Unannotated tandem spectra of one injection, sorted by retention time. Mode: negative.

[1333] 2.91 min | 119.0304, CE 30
s, > 30 %:
63.004,119.030
m, 5–30 %:
91.985,101.020

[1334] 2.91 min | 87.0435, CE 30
s, > 30 %:
87.043
m, 5–30 %:
80.078

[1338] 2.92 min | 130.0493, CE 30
s, > 30 %:
58.028,88.039
m, 5–30 %:
105.951,112.967

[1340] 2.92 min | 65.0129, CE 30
s, > 30 %:
65.013
w, ≤ 5 %:
64.005,64.944

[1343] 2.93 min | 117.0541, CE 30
s, > 30 %:
99.924
m, 5–30 %:
71.048,73.028,117.054

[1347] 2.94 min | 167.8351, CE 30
s, > 30 %:
132.866
m, 5–30 %:
126.029,167.835

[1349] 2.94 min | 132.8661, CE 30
s, > 30 %:
132.866
w, ≤ 5 %:
64.992,82.031

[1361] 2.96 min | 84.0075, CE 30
s, > 30 %:
79.642

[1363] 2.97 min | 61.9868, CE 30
s, > 30 %:
61.987

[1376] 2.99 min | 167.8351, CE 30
s, > 30 %:
132.866
m, 5–30 %:
167.835

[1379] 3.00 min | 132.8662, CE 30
s, > 30 %:
132.866
w, ≤ 5 %:
57.011,63.995,118.857

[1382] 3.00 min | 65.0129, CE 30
s, > 30 %:
65.013
w, ≤ 5 %:
64.005

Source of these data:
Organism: Homo sapiens
Mass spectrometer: Thermo Q Exactive Plus Orbitrap
Study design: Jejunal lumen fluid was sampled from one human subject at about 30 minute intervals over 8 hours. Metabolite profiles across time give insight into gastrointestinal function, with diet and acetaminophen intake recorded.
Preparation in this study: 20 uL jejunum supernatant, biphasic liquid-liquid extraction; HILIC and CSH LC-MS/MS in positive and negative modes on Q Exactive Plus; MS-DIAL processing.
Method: HILIC, negative mode
Time: time point 18
Material: jejunum lumen supernatant
Sample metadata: factor: Time point 18
Dataset: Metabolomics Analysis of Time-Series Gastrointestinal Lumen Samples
